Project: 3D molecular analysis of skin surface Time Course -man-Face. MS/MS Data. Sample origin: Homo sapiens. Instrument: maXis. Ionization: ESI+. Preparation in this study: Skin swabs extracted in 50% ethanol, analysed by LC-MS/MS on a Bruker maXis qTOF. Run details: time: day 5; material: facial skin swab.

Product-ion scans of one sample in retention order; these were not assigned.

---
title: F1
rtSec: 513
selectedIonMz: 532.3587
moz: [149.095,162.944,204.145,355.267,431.242,457.384,465.201,465.212,465.225,465.369,466.364,487.330,498.350,505.345,529.334,529.877,530.321,530.363]
intensity: [69,63,63,88,63,61,78,69,100,59,71,76,57,90,96,57,76,73]

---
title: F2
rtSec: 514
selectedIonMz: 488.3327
moz: [158.960,166.095,216.919,226.958,254.285,275.119,309.170,421.151,421.903,447.239,447.305,451.119,470.813,480.523,485.339,486.345,486.387,488.330]
intensity: [15,11,15,18,16,16,11,15,15,15,18,13,20,13,17,15,11,100]

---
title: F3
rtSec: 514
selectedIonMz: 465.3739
moz: [267.709,310.035,318.720,356.045,380.276,391.315,395.199,397.215,405.152,407.311,424.327,431.284,452.884,463.063,463.347,463.389,465.368]
intensity: [15,17,4,26,12,20,22,15,24,16,11,27,19,7,17,30,100]

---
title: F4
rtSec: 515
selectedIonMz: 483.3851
moz: [174.078,209.117,280.879,308.719,342.348,351.208,381.259,394.325,415.274,415.367,436.528,481.230,481.362]
intensity: [13,24,22,18,10,29,6,25,12,22,20,13,100]

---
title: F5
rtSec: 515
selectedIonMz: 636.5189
moz: [90.979,327.181,334.203,362.926,363.930,364.868,378.280,420.225,430.913,431.918,455.548,498.908,563.377,603.406,603.900,633.136,633.443,636.521]
intensity: [25,22,23,41,25,34,22,24,100,25,21,34,25,47,23,23,52,87]

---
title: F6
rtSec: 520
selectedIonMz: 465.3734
moz: [103.090,149.098,226.941,264.925,321.298,393.378,401.304,405.225,439.870,450.444,462.434,463.265,463.339,463.381,465.370]
intensity: [20,12,9,11,11,9,9,11,16,13,10,11,24,12,100]

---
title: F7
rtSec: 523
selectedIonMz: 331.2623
moz: [185.512,329.565,331.265]
intensity: [38,29,100]

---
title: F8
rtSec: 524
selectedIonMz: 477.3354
moz: [226.952,270.984,342.031,348.294,367.171,389.184,395.879,407.282,409.168,439.135,440.353,450.518,463.349,474.325,475.328,475.364,475.453,477.339]
intensity: [9,10,13,10,10,14,10,13,11,13,9,12,13,12,17,18,13,100]

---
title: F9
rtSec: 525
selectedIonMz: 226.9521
moz: [152.957,158.965,187.082,198.116,212.121]
intensity: [8,100,26,33,33]

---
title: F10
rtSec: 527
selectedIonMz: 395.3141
moz: [202.142,226.961,245.876,253.192,325.230,337.076,370.823,380.870,388.870,393.282,395.315]
intensity: [2,16,13,16,16,9,18,17,17,16,100]

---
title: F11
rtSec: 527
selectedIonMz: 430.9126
moz: [158.967,171.877,226.844,226.953,227.958,228.737,251.204,325.327,362.921,363.303,370.279,371.210,427.202,428.330,429.310,429.354]
intensity: [5,5,7,100,6,4,4,8,12,7,6,6,7,6,8,12]

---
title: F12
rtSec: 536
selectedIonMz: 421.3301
moz: [205.021,220.123,221.910,255.731,284.839,310.034,311.006,311.181,329.240,377.219,418.361,419.188,419.233,419.276,419.306,419.335,419.384,421.327]
intensity: [2,9,10,10,2,7,8,6,9,10,7,10,14,11,3,10,11,100]

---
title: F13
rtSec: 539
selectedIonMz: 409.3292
moz: [205.815,205.969,213.073,226.955,228.993,257.048,271.988,299.191,303.156,303.236,321.248,332.271,407.330,409.330]
intensity: [21,17,25,30,31,28,20,18,23,9,35,5,27,100]

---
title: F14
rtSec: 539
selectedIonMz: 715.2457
moz: [142.938,164.923,210.929,250.876,261.110,300.893,579.254,646.376,647.251,649.258,673.473,678.461,679.177,688.023,691.452,711.447,711.992,715.239]
intensity: [40,100,21,17,18,32,22,23,65,22,18,19,19,28,19,18,18,21]

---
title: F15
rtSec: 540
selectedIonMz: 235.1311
moz: [233.034,233.080,233.118,235.132]
intensity: [25,30,39,100]

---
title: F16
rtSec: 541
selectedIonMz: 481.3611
moz: [111.042,217.118,257.137,271.857,353.230,365.183,365.279,366.286,379.300,383.286,397.301,422.377,423.337,424.340,441.295,475.735,479.373,481.360]
intensity: [27,20,22,25,22,22,84,54,22,24,19,21,31,22,21,20,26,100]

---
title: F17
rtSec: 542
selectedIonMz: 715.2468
moz: [101.083,142.938,157.206,164.922,232.916,298.121,300.895,369.348,579.295,624.904,647.250,647.269,648.248,674.169,681.189,681.433,694.683,715.255]
intensity: [30,61,33,100,47,25,81,25,25,31,29,43,30,26,33,29,26,51]

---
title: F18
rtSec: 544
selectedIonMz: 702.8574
moz: [158.962,207.087,214.913,226.952,290.874,362.920,417.369,430.916,498.895,566.886,633.490,682.420,692.816,699.012,699.490,699.559,699.770,700.449]
intensity: [28,28,27,46,26,34,26,100,41,46,30,25,22,24,22,22,26,22]

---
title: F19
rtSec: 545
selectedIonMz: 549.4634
moz: [123.121,142.939,172.956,183.968,245.221,265.236,296.278,298.341,452.828,481.357,511.279,512.283,515.472,519.606,546.387,546.877,547.490,549.461]
intensity: [16,77,18,16,17,16,14,18,14,19,100,47,14,20,31,21,16,79]

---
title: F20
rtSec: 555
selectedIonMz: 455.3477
moz: [108.056,184.892,201.119,217.937,226.955,244.871,344.401,385.175,396.913,399.137,410.896,413.252,414.239,452.524,453.192,453.276,453.344,453.519]
intensity: [61,53,51,48,46,41,48,48,58,40,51,100,45,89,35,52,52,51]

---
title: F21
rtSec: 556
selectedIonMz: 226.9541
moz: [158.964,183.180,225.130,226.952]
intensity: [100,17,15,16]

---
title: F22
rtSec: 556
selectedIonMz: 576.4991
moz: [140.957,164.921,362.923,430.903,437.018,439.272,442.059,456.388,495.710,513.318,550.670,551.352,552.671,574.270,574.385,574.529,574.876,576.494]
intensity: [9,27,11,9,9,8,11,10,15,10,13,11,13,12,25,10,11,100]

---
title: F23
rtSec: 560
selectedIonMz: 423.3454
moz: [175.036,218.927,242.843,277.154,300.156,300.878,310.839,353.261,357.907,359.223,374.358,418.771,420.247,421.227,423.345]
intensity: [8,13,2,12,8,12,9,15,16,14,12,4,9,18,100]

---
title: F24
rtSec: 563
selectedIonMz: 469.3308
moz: [129.986,135.051,137.965,226.952,311.210,316.857,335.132,392.738,403.216,427.362,432.281,434.726,466.373,466.531,466.810,467.283,467.368,469.328]
intensity: [15,22,19,17,14,14,17,14,17,14,13,15,30,15,13,19,29,100]

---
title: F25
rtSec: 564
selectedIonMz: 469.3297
moz: [219.826,329.661,329.812,329.928,330.141,421.161,452.377,453.389,466.370,466.387,466.489,467.336,467.388,467.555,467.801,469.332]
intensity: [20,5,5,8,10,23,23,19,23,28,10,27,18,18,24,100]

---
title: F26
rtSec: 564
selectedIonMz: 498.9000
moz: [156.128,158.963,225.202,226.951,227.948,228.954,294.938,296.859,339.156,362.926,363.938,397.165,430.924,435.154,455.294,478.473,479.443,496.328]
intensity: [9,7,9,100,8,8,14,9,8,24,8,7,8,6,7,7,8,8]

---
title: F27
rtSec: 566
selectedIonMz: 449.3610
moz: [123.078,169.040,202.058,207.174,242.923,261.014,270.314,291.930,308.202,350.818,352.804,370.823,381.302,447.237,447.248,447.330,447.399,449.359]
intensity: [42,30,34,23,30,37,33,31,16,34,25,27,23,53,32,65,38,100]

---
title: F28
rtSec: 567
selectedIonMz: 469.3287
moz: [110.073,226.952,235.205,336.922,403.343,419.221,427.448,429.203,443.651,460.697,463.842,466.389,466.530,466.826,467.200,467.364,467.553,469.325]
intensity: [17,18,14,16,14,10,13,10,15,9,11,14,11,18,11,24,12,100]

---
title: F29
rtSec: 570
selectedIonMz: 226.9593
moz: [81.087,90.978,132.050,158.964,160.971,195.135,225.148]
intensity: [5,21,20,100,25,8,28]

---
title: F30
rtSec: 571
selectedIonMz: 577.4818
moz: [135.058,184.886,226.950,240.074,252.875,294.937,306.882,362.931,371.167,531.362,545.679,574.404,574.475,574.518,575.396,575.490,575.509,577.480]
intensity: [17,12,20,14,12,14,16,13,12,20,16,13,14,15,27,20,13,100]
